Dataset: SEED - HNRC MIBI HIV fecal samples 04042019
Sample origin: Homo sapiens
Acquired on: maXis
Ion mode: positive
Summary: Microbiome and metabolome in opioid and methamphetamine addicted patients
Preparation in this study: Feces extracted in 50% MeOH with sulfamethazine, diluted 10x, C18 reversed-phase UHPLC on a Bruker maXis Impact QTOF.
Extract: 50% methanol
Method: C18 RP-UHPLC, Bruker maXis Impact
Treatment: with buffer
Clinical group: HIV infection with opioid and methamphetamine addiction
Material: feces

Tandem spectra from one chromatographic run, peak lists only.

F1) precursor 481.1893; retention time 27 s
261.0940 (0.072)
463.1791 (0.054)
481.1908 (1.000)

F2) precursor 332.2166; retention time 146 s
102.0915 (0.071)
129.1015 (0.052)
136.0751 (0.044)
156.0721 (0.044)
158.1527 (0.271)
179.0368 (0.228)
191.0357 (0.145)
247.0989 (1.000)

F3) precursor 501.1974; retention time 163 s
243.1222 (0.049)
261.1295 (0.086)
305.1574 (0.076)
307.0804 (0.269)
325.0937 (0.095)
349.1825 (0.071)
351.1103 (0.137)
393.2101 (0.418)
394.2127 (0.104)
395.1372 (0.113)
413.1463 (0.080)
439.1508 (0.055)
457.1710 (0.057)
501.1987 (1.000)

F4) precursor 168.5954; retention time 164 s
84.9590 (0.775)
85.0393 (0.480)
98.0955 (0.406)
143.0606 (0.808)
154.0391 (0.284)
156.0689 (0.314)
160.0381 (0.306)
162.0096 (0.461)
163.0163 (1.000)

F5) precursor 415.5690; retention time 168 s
84.0821 (0.078)
86.0972 (0.065)
129.1014 (0.157)
136.0748 (0.069)
158.1540 (0.295)
191.0385 (0.066)
200.1373 (0.064)
247.0989 (1.000)
248.1048 (0.134)
249.0973 (0.146)
336.1845 (0.813)
337.1843 (0.085)
338.1828 (0.240)
357.2231 (0.062)

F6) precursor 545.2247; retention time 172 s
129.1035 (0.053)
136.0739 (0.047)
215.1376 (0.120)
307.0825 (0.154)
325.0947 (0.060)
351.1067 (0.092)
352.1176 (0.048)
369.1142 (0.115)
393.2084 (0.101)
413.1410 (0.071)
437.2351 (0.314)
438.2359 (0.057)
457.1681 (0.066)
545.2224 (1.000)

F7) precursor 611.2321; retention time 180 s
173.1288 (0.122)
187.1438 (0.034)
189.0862 (0.047)
201.1227 (0.149)
202.1242 (0.046)
215.1402 (0.036)
216.1369 (0.032)
233.1454 (0.050)
234.1538 (0.033)
259.1105 (0.035)
284.1529 (0.030)
288.1530 (0.061)
591.2578 (0.068)
611.2316 (1.000)

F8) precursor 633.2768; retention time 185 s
120.0812 (0.054)
129.1035 (0.042)
307.0811 (0.073)
325.0985 (0.038)
351.1017 (0.058)
369.1149 (0.053)
395.1381 (0.032)
413.1429 (0.047)
457.1724 (0.037)
525.2896 (0.147)
633.2762 (1.000)

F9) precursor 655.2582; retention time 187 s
622.0298 (0.107)
635.2724 (0.054)
652.2881 (0.073)
653.2779 (0.083)
655.2571 (1.000)

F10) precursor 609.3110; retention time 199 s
72.0801 (0.061)
120.0807 (0.068)
129.1000 (0.044)
136.0740 (0.065)
186.1266 (0.060)
201.1216 (0.057)
609.3102 (1.000)

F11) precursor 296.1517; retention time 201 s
189.0425 (1.000)

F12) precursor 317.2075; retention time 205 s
86.0971 (0.175)
89.0560 (0.208)
161.0604 (0.193)
163.0263 (0.417)
179.0371 (0.451)
189.0415 (0.727)
207.0537 (0.260)
233.0689 (0.601)
234.0758 (0.191)
251.0760 (0.390)
277.0946 (0.731)
293.1444 (0.321)
315.1544 (1.000)
317.2081 (0.361)

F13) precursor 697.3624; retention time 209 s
84.0444 (0.060)
120.0798 (0.053)
129.1035 (0.101)
136.0766 (0.050)
187.1055 (0.045)
212.1052 (0.042)
697.3621 (1.000)

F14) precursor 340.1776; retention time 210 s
89.0590 (1.000)
121.0678 (0.112)
130.0817 (0.155)
133.0841 (0.608)
144.0743 (0.110)
163.0283 (0.157)
177.1121 (0.336)
207.0551 (0.178)
221.1329 (0.114)
233.0745 (0.161)
234.0751 (0.113)
277.0940 (0.199)
337.6730 (0.254)
340.1793 (0.893)

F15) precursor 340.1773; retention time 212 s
89.0602 (0.826)
91.0571 (0.427)
121.0653 (0.983)
129.0996 (0.449)
133.0844 (1.000)
165.0917 (0.511)
172.1148 (0.433)
222.1535 (0.466)
249.0957 (0.540)
323.1240 (0.697)
340.1765 (0.832)

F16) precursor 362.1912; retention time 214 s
89.0598 (0.308)
111.0425 (0.040)
133.0839 (0.273)
134.0877 (0.044)
144.0768 (0.041)
177.1118 (0.321)
178.1161 (0.042)
189.0426 (0.043)
221.1382 (0.040)
277.0977 (0.037)
287.1451 (0.050)
331.1736 (0.050)
359.6871 (0.104)
362.1905 (1.000)

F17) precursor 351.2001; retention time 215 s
73.0290 (0.116)
80.0549 (0.057)
87.0431 (0.172)
89.0599 (1.000)
131.0695 (0.055)
133.0865 (0.493)
144.0734 (0.073)
177.1127 (0.246)

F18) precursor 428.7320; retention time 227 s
86.0969 (0.027)
87.0422 (0.038)
89.0602 (0.280)
90.0624 (0.033)
102.0691 (0.026)
133.0846 (0.389)
144.0779 (0.068)
166.0872 (0.039)
177.1116 (0.183)
375.2020 (0.023)
391.1930 (0.024)
425.7220 (0.048)
426.2287 (0.039)
428.7308 (1.000)

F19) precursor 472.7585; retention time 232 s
89.0598 (0.141)
131.0694 (0.015)
133.0850 (0.186)
134.0894 (0.019)
144.0767 (0.076)
166.0893 (0.033)
177.1113 (0.118)
178.1137 (0.019)
199.0938 (0.013)
221.1373 (0.035)
331.1748 (0.013)
469.7487 (0.053)
470.2502 (0.023)
472.7578 (1.000)

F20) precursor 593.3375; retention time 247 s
343.1669 (0.703)
344.1741 (1.000)
345.1777 (0.217)
468.2516 (0.213)
469.2578 (0.177)
470.2622 (0.051)
591.3199 (0.061)
593.3357 (0.354)

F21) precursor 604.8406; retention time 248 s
89.0602 (0.106)
131.0696 (0.013)
133.0865 (0.155)
134.0908 (0.018)
144.0771 (0.106)
166.0897 (0.058)
177.1126 (0.104)
188.1039 (0.036)
210.1160 (0.016)
221.1380 (0.045)
523.2737 (0.009)
601.8283 (0.027)
602.3308 (0.015)
604.8408 (1.000)

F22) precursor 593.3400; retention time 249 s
343.1687 (0.681)
344.1759 (1.000)
345.1795 (0.236)
468.2538 (0.195)
469.2600 (0.170)
470.2672 (0.081)
591.3234 (0.061)
593.3391 (0.335)

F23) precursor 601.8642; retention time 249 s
80.0551 (0.109)
87.0448 (0.092)
89.0606 (0.697)
102.0681 (0.196)
124.0821 (0.213)
133.0868 (1.000)
134.0920 (0.060)
144.0779 (0.176)
146.0954 (0.074)
155.0999 (0.069)
166.0903 (0.096)
177.1134 (0.405)
221.1390 (0.073)
598.3619 (0.060)

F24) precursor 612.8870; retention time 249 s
89.0602 (0.600)
102.0679 (0.124)
124.0812 (0.113)
133.0871 (1.000)
144.0782 (0.223)
155.0992 (0.156)
177.1135 (0.483)
202.0860 (0.211)
221.1397 (0.129)
365.1489 (0.132)
366.1578 (0.180)
490.2347 (0.200)
491.2425 (0.175)
492.2526 (0.280)

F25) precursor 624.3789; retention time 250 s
133.0866 (0.059)
477.9946 (0.041)
540.0114 (0.111)
622.0350 (1.000)

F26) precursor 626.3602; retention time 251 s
89.0610 (0.116)
124.0808 (0.026)
133.0876 (0.215)
144.0790 (0.061)
166.0914 (0.061)
177.1145 (0.102)
221.1416 (0.030)
468.2593 (0.028)
541.0175 (0.041)
622.0392 (0.024)
623.0410 (0.448)
623.3486 (0.023)
624.0443 (0.122)
626.3581 (1.000)

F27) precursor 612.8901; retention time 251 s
80.0564 (0.124)
89.0611 (0.622)
102.0682 (0.107)
133.0876 (1.000)
166.0922 (0.185)
177.1145 (0.476)
190.0857 (0.172)
202.0874 (0.259)
221.1416 (0.184)
315.1702 (0.199)
327.1741 (0.268)
367.1668 (0.144)
490.2333 (0.117)
492.2520 (0.574)

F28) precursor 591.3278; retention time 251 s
166.0887 (0.044)
343.1709 (0.118)
344.1781 (0.160)
345.1863 (0.584)
346.1888 (0.063)
470.2726 (1.000)
471.2763 (0.159)

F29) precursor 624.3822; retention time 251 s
540.0150 (0.126)
622.0388 (1.000)

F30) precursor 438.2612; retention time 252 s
73.0300 (0.158)
89.0611 (0.648)
102.0694 (0.271)
133.0888 (1.000)
144.0798 (0.402)
174.0746 (0.098)
177.1142 (0.556)
188.1033 (0.125)
196.0896 (0.114)
221.1431 (0.118)
233.0765 (0.176)
240.1143 (0.119)
347.1768 (0.125)
393.2186 (0.108)

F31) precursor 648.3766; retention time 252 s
87.0469 (0.022)
89.0616 (0.117)
102.0702 (0.026)
124.0820 (0.021)
133.0883 (0.152)
134.0927 (0.020)
144.0793 (0.064)
155.1023 (0.018)
166.0927 (0.064)
177.1154 (0.125)
188.1056 (0.025)
221.1441 (0.034)
645.3558 (0.019)
648.3752 (1.000)

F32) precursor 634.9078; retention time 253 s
80.0564 (0.078)
87.0453 (0.130)
89.0617 (0.538)
102.0694 (0.113)
129.1061 (0.067)
131.0721 (0.123)
133.0886 (1.000)
134.0934 (0.117)
144.0786 (0.171)
155.1012 (0.110)
166.0947 (0.066)
177.1148 (0.594)
221.1409 (0.109)
567.3064 (0.068)

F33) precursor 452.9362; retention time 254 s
89.0613 (1.000)
102.0687 (0.147)
133.0874 (0.819)
144.0779 (0.437)
152.0600 (0.126)
166.0927 (0.300)
174.0785 (0.139)
177.1153 (0.800)
196.0894 (0.167)
218.1019 (0.244)
221.1425 (0.208)
233.0749 (0.190)
277.0986 (0.141)
437.2458 (0.117)

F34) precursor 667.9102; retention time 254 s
87.0455 (0.126)
89.0612 (0.524)
102.0685 (0.086)
124.0819 (0.096)
133.0876 (1.000)
134.0928 (0.122)
144.0782 (0.433)
155.1007 (0.133)
166.0938 (0.290)
177.1149 (0.705)
178.1214 (0.088)
188.1056 (0.159)
210.1190 (0.084)
221.1393 (0.138)

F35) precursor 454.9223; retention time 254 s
73.0285 (0.106)
89.0620 (0.885)
124.0802 (0.107)
133.0887 (1.000)
134.0889 (0.094)
144.0787 (0.459)
166.0917 (0.132)
177.1143 (0.401)
188.1064 (0.132)
218.1027 (0.093)
232.1329 (0.101)
452.9163 (0.226)
453.2540 (0.283)
454.9218 (0.877)

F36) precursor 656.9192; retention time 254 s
80.0540 (0.088)
87.0447 (0.107)
89.0623 (0.324)
120.0833 (0.074)
124.0833 (0.070)
129.1031 (0.144)
133.0877 (1.000)
134.0910 (0.071)
144.0791 (0.223)
155.1019 (0.244)
177.1144 (0.678)
199.1283 (0.103)
221.1423 (0.165)
265.1707 (0.093)

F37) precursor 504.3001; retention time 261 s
89.0606 (0.696)
124.0823 (0.224)
129.1031 (0.243)
133.0844 (1.000)
137.0625 (0.268)
146.0941 (0.192)
166.0899 (0.315)
177.1105 (0.546)
485.2480 (0.546)

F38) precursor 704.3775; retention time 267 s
86.0966 (0.054)
289.1263 (0.074)
337.1548 (0.054)
414.2153 (0.182)
454.2039 (0.067)
455.2216 (0.086)
536.2908 (0.227)
537.2885 (0.104)
579.2928 (1.000)
580.2968 (0.694)
581.3069 (0.176)
582.3044 (0.090)
644.0147 (0.114)
704.3770 (0.912)

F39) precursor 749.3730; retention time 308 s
129.0518 (0.180)
651.4069 (1.000)
652.4087 (0.288)
653.4247 (0.087)

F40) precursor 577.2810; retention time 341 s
142.9383 (0.214)
311.1256 (1.000)
312.1298 (0.114)
313.1237 (0.053)

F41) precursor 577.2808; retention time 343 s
142.9378 (0.189)
311.1258 (1.000)
312.1303 (0.163)
313.1248 (0.056)

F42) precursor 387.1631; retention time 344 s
136.9212 (1.000)
138.9152 (0.071)
147.1173 (0.041)
154.9317 (0.520)
172.9418 (0.395)
174.9394 (0.047)
190.9529 (0.203)
305.1082 (0.231)
323.1192 (0.189)
325.2508 (0.064)
341.1291 (0.331)
359.1380 (0.110)

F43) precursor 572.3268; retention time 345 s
120.9565 (0.591)
142.9377 (0.270)
154.9335 (0.048)
289.1435 (1.000)
290.1480 (0.161)
311.1259 (0.895)
329.1364 (0.065)
569.3312 (0.159)
570.3304 (0.089)

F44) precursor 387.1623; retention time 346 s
136.9210 (1.000)
154.9317 (0.747)
172.9425 (0.389)
190.9518 (0.182)
192.8767 (0.053)
225.1540 (0.048)
243.1641 (0.044)
305.1073 (0.134)
323.1209 (0.251)
325.2514 (0.048)
341.1301 (0.300)
342.1326 (0.050)
359.1396 (0.075)

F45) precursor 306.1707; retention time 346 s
136.9204 (1.000)
154.9316 (0.392)
172.9413 (0.220)
190.9523 (0.161)
241.1495 (0.046)
243.1603 (0.059)

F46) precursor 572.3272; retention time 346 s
120.9559 (0.650)
122.9559 (0.041)
133.0859 (0.065)
142.9387 (0.230)
259.2051 (0.046)
289.1437 (0.975)
290.1462 (0.158)
291.1389 (0.071)
307.1511 (0.053)
311.1254 (1.000)
468.3338 (0.072)
569.3261 (0.068)

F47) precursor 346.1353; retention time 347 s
136.9211 (1.000)
138.9173 (0.044)
154.9315 (0.569)
172.9428 (0.378)
190.9524 (0.197)
261.1731 (0.043)
323.1195 (0.054)
341.1288 (0.054)

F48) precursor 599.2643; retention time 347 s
142.9380 (0.183)
259.2044 (0.042)
311.1262 (1.000)
312.1289 (0.199)
313.1242 (0.138)
599.2644 (0.054)

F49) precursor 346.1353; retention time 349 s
136.9207 (1.000)
154.9312 (0.570)
172.9407 (0.405)
190.9534 (0.149)
305.1107 (0.082)
341.1294 (0.090)

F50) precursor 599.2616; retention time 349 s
133.0857 (0.046)
142.9394 (0.154)
259.2050 (0.065)
311.1259 (1.000)
312.1283 (0.214)
313.1260 (0.138)
599.2662 (0.058)

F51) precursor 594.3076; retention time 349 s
142.9379 (0.129)
311.1263 (1.000)
312.1299 (0.127)
313.1228 (0.051)
329.1363 (0.050)

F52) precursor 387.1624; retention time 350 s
136.9213 (1.000)
138.9161 (0.043)
154.9316 (0.773)
156.9288 (0.047)
172.9420 (0.511)
190.9527 (0.250)
208.9616 (0.050)
228.9015 (0.046)
305.1070 (0.159)
323.1199 (0.192)
341.1307 (0.258)
342.1338 (0.044)
359.1379 (0.091)

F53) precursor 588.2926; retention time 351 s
120.9558 (0.528)
136.9207 (0.115)
154.9327 (0.080)
172.9411 (0.062)
190.9558 (0.046)
284.1950 (0.048)
289.1433 (1.000)
290.1482 (0.108)
291.1417 (0.087)
305.1086 (0.082)
323.1170 (0.133)
341.1309 (0.094)
544.3269 (0.053)
558.0168 (0.092)

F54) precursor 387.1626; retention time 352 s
136.9210 (1.000)
138.9162 (0.069)
154.9318 (0.806)
156.9258 (0.042)
172.9417 (0.494)
190.9528 (0.190)
305.1104 (0.121)
323.1181 (0.209)
341.1304 (0.342)
359.1387 (0.087)

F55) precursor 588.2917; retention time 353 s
120.9563 (0.916)
136.9190 (0.087)
154.9308 (0.116)
190.9519 (0.127)
274.8787 (0.086)
289.1431 (1.000)
290.1478 (0.157)
305.1066 (0.066)
311.1256 (0.066)
323.1148 (0.183)
341.1281 (0.187)
544.3184 (0.225)
545.3146 (0.108)
558.0137 (0.095)

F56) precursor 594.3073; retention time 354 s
142.9382 (0.136)
311.1268 (1.000)
312.1293 (0.140)
313.1216 (0.056)
329.1392 (0.053)
544.3240 (0.122)
544.8210 (0.064)

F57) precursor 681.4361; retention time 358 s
293.2189 (0.079)
413.2659 (0.081)
415.2810 (1.000)
416.2854 (0.259)
417.2876 (0.045)
433.2915 (0.118)
632.8765 (0.051)

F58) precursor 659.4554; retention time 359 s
133.0857 (0.040)
149.1306 (0.044)
163.1474 (0.041)
175.1475 (0.041)
195.1353 (0.046)
215.1787 (0.056)
247.1709 (0.041)
275.2032 (0.041)
311.1262 (0.100)
339.2652 (0.062)
355.2628 (0.087)
357.2791 (1.000)
358.2807 (0.257)
610.3617 (0.073)

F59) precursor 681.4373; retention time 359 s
413.2663 (0.072)
415.2818 (1.000)
416.2842 (0.253)
417.2865 (0.047)
433.2916 (0.112)
434.2927 (0.044)
632.3738 (0.063)

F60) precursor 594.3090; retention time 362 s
142.9375 (0.134)
311.1253 (1.000)
312.1292 (0.171)

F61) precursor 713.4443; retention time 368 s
133.0849 (0.007)
713.4442 (1.000)

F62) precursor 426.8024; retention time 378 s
90.0550 (0.460)
241.1471 (0.176)
259.1568 (0.185)
266.1785 (0.561)
284.1895 (0.915)
285.1921 (0.154)
302.2002 (0.729)
310.1678 (0.644)
311.1717 (0.154)
320.2102 (0.156)
328.1798 (1.000)
329.1815 (0.195)
346.1913 (0.245)
399.2171 (0.142)

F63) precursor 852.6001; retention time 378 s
310.1682 (0.103)
311.1265 (0.234)
316.1855 (1.000)
328.1791 (0.207)
399.2179 (0.086)
537.3946 (0.069)
581.3836 (1.000)
582.3875 (0.317)
583.3909 (0.059)
752.5145 (0.179)
753.5172 (0.083)
757.4714 (0.825)
758.4736 (0.332)
759.4787 (0.062)

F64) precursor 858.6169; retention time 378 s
316.1854 (1.000)
317.1886 (0.160)
758.4739 (0.051)

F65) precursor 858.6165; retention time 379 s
316.1854 (1.000)
317.1887 (0.165)
758.4733 (0.053)

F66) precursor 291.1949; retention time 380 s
81.9968 (0.114)
128.0016 (0.198)
142.9894 (0.110)
146.0130 (0.115)
164.0235 (0.086)
223.1352 (0.264)
241.1469 (0.321)
259.1589 (0.249)
261.1748 (0.142)
266.1788 (0.549)
267.1797 (0.100)
282.1734 (0.201)
284.1900 (1.000)
285.1902 (0.129)

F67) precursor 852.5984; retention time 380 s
310.1689 (0.070)
311.1257 (0.291)
312.1287 (0.044)
316.1856 (1.000)
328.1792 (0.159)
399.2172 (0.074)
581.3834 (0.649)
582.3869 (0.217)
583.3881 (0.046)
752.5157 (0.134)
753.5205 (0.067)
757.4710 (0.838)
758.4753 (0.321)
759.4791 (0.058)

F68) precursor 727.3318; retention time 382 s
177.1102 (0.007)
214.1562 (0.005)
233.1900 (0.010)
277.2156 (0.023)
313.2720 (0.036)
314.2815 (0.007)
316.1876 (0.009)
454.2876 (0.007)
607.3787 (0.011)
625.3961 (0.020)
626.3990 (0.015)
627.4020 (0.033)
628.3990 (0.006)
727.3308 (1.000)

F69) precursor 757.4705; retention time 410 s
89.0596 (0.005)
133.0848 (0.015)
177.1128 (0.005)
277.2157 (0.010)
324.2778 (0.006)
359.2926 (0.018)
360.2982 (0.011)
755.4509 (0.006)
757.4710 (1.000)

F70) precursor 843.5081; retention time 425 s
87.0441 (0.021)
133.0867 (0.009)
233.1888 (0.008)
234.1967 (0.006)
277.2145 (0.011)
278.2162 (0.005)
537.3413 (0.010)
839.5540 (0.012)
840.5608 (0.020)
841.5684 (0.007)
843.5079 (1.000)

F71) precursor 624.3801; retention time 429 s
477.9886 (0.042)
540.0065 (0.109)
622.0285 (1.000)
624.3798 (0.549)

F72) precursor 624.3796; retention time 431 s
477.9906 (0.045)
540.0054 (0.123)
622.0283 (1.000)
624.3800 (0.307)

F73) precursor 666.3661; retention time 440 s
133.0842 (0.009)
147.0835 (0.006)
165.0885 (0.011)
176.0536 (0.007)
177.1111 (0.014)
233.1897 (0.016)
234.1912 (0.006)
277.2180 (0.010)
278.2205 (0.014)
607.3802 (0.016)
608.3983 (0.009)
663.4164 (0.014)
664.3917 (0.007)
666.3662 (1.000)

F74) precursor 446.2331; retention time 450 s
387.2461 (0.041)
443.3269 (0.157)
444.3332 (0.124)
446.2319 (1.000)

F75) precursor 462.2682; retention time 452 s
128.9551 (0.052)
208.0428 (0.534)
209.0430 (0.097)
310.3180 (0.047)
416.2588 (0.042)
444.2540 (0.824)
445.2611 (0.261)
446.2578 (0.056)
462.2682 (1.000)

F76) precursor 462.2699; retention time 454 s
208.0410 (1.000)
209.0319 (0.139)
209.0470 (0.218)
349.1572 (0.198)
444.2566 (0.949)
445.2625 (0.134)

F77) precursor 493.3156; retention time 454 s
137.0947 (0.033)
474.3064 (0.044)
490.2640 (0.071)
491.2703 (0.040)
491.3331 (0.620)
493.3138 (1.000)

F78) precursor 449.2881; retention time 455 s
128.9549 (0.058)
446.2329 (0.071)
447.3076 (0.361)
449.2892 (1.000)

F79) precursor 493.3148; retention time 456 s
155.0684 (0.057)
199.0987 (0.040)
474.2998 (0.047)
491.3345 (0.513)
493.3148 (1.000)

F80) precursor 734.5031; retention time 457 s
89.0608 (0.043)
115.0753 (1.000)
116.0759 (0.057)
133.0847 (0.055)
147.0793 (0.087)
159.1045 (0.053)
165.0930 (0.111)
166.0920 (0.053)
233.1929 (0.094)
277.2168 (0.249)
278.2202 (0.064)
734.5018 (0.468)

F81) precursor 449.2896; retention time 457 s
128.9539 (0.047)
151.0756 (0.050)
165.0929 (0.051)
337.1548 (0.047)
447.3083 (0.221)
449.2877 (1.000)

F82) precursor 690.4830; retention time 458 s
115.0750 (1.000)
116.0794 (0.078)
133.0862 (0.043)
159.1005 (0.073)
165.0893 (0.075)
209.1158 (0.042)
233.1909 (0.149)
247.1582 (0.051)
277.2157 (0.148)
278.2210 (0.044)
550.5244 (0.059)
552.5378 (0.276)
553.5383 (0.081)
690.4816 (0.327)

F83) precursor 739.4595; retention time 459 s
739.4625 (1.000)

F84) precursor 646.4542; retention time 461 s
115.0753 (1.000)
116.0800 (0.055)
121.0651 (0.050)
165.0881 (0.044)
233.1890 (0.143)
277.2173 (0.137)
508.5106 (0.082)
509.5165 (0.044)
646.4500 (0.223)

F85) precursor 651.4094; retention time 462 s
115.0757 (0.011)
508.5141 (0.059)
509.5123 (0.011)
510.5186 (0.011)
651.4106 (1.000)

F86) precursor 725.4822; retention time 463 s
133.0862 (0.005)
722.5150 (0.006)
725.4840 (1.000)

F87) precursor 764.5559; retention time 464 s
89.0609 (0.737)
131.0711 (0.246)
133.0862 (1.000)
163.0741 (0.182)
177.1130 (0.503)
209.1219 (0.182)
221.1523 (0.342)
259.2070 (0.153)
277.2152 (0.266)
333.2809 (0.532)
334.2881 (0.156)
635.4081 (0.310)
691.4639 (0.159)
764.5533 (0.871)

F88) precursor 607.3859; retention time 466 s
270.1363 (0.023)
604.4085 (0.023)
605.3918 (0.033)
607.3825 (1.000)

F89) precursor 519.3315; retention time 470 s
517.3455 (0.047)
519.3322 (1.000)

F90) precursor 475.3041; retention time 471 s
124.0501 (0.013)
165.0929 (0.013)
251.0473 (0.164)
252.0497 (0.045)
307.1105 (0.103)
308.1110 (0.030)
363.1759 (0.107)
364.1699 (0.025)
419.2252 (0.014)
475.3056 (1.000)

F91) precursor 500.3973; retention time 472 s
121.0639 (0.248)
128.9539 (0.172)
133.0830 (0.257)
165.0888 (0.694)
177.1268 (0.176)
209.1166 (0.159)
233.1935 (0.306)
277.2172 (0.162)
315.1818 (1.000)
316.1901 (0.257)
449.2888 (0.172)
497.2776 (0.393)
498.2832 (0.238)
498.4482 (0.170)
